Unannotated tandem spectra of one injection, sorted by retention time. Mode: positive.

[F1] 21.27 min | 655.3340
255.100:0.086
270.304:0.130
273.108:0.142
291.122:0.157
293.137:0.110
295.208:0.085
333.259:0.103
369.356:0.179
371.107:0.171
385.240:0.080
403.206:0.091
443.361:0.110
459.321:0.099
461.357:0.190
479.394:0.092
637.321:0.159
641.369:0.092
655.342:1.000

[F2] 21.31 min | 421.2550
105.067:0.380
109.100:0.993
127.103:1.000
272.999:0.387
273.202:0.394
287.169:0.542
304.161:0.641
359.170:0.465
362.243:0.430
366.248:0.387
384.235:0.578
387.251:0.535
391.253:0.486
401.294:0.408
402.256:0.683
403.280:0.486
407.053:0.605
419.288:0.394

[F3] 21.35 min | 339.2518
96.043:0.060
111.057:0.057
113.099:0.062
117.090:0.048
248.984:0.059
295.214:0.059
296.292:0.280
297.308:0.060
304.158:0.053
305.236:0.083
309.122:0.055
313.096:0.060
319.223:0.055
320.302:0.064
321.220:0.051
323.253:0.070
337.255:0.088
339.253:1.000

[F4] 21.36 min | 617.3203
120.050:0.066
285.239:0.429
286.245:0.115
327.144:0.163
333.081:0.124
345.151:0.196
431.176:0.079
434.260:0.071
452.278:0.174
453.285:0.063
573.364:0.050
581.313:0.066
599.294:0.160
600.300:0.062
603.269:0.141
614.330:0.052
615.481:0.071
617.319:1.000

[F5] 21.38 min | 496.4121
91.046:0.017
93.068:0.014
98.090:0.055
270.306:0.017
317.081:0.020
330.188:0.015
340.086:0.014
354.251:0.014
364.299:0.036
365.251:0.016
368.203:0.013
371.102:0.017
380.331:0.315
381.177:0.017
381.330:0.052
442.301:0.013
494.313:0.020
496.412:1.000

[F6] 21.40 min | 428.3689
95.079:0.026
107.043:0.029
120.037:0.035
274.196:0.026
275.197:0.037
291.072:0.053
292.221:0.032
306.034:0.028
309.277:1.000
310.283:0.141
317.239:0.029
366.265:0.026
392.249:0.042
394.240:0.061
409.214:0.031
412.245:0.044
426.247:0.038
428.371:0.993

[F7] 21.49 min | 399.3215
94.058:0.029
112.073:1.000
113.074:0.074
129.101:0.037
130.085:0.033
172.101:0.024
339.302:0.025
340.284:0.068
357.306:0.053
358.307:0.026
381.308:0.289
382.311:0.075
399.324:0.505

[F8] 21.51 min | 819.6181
421.303:1.000
422.306:0.573
423.307:0.105

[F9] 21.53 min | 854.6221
281.097:0.057
367.132:0.046
399.315:0.024
421.303:1.000
422.010:0.021
422.304:0.728
423.311:0.133
453.165:0.027
456.311:0.044
457.313:0.028
459.249:0.037

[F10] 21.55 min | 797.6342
112.075:0.174
113.078:0.028
129.098:0.024
399.319:1.000
400.321:0.466
401.322:0.069
421.306:0.129
422.305:0.059

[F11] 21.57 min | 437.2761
305.211:0.276
321.243:0.047
322.265:0.062
333.137:0.042
333.246:0.051
339.276:0.033
340.276:0.136
341.261:0.037
356.285:0.096
357.302:0.625
358.296:0.161
359.323:0.034
364.111:0.048
392.125:0.047
404.253:0.053
419.295:0.046
435.230:0.037
437.275:1.000

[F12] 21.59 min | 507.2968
103.050:0.115
120.078:0.989
261.165:0.178
267.150:0.263
268.153:0.098
295.145:1.000
296.146:0.255
315.209:0.242
321.197:0.064
331.175:0.074
360.225:0.642
361.219:0.154
365.226:0.060
385.234:0.092
394.216:0.207
395.214:0.080
408.234:0.319
505.309:0.064

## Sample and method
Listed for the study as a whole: Salinispora, Pseudomonas stutzeri, Pseudomonas plecoglossicida, Bacillus velezensis
Mass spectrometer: micrOTOF-Q II
Preparation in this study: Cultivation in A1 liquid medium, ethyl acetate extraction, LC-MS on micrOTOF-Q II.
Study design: Marine bacterial isolates were grown in A1 liquid medium and extracted with ethyl acetate for molecular networking. The runs cover different isolates plus a medium control.
Run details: extract: ethyl acetate; material: culture extract; medium: A1 liquid medium
Title: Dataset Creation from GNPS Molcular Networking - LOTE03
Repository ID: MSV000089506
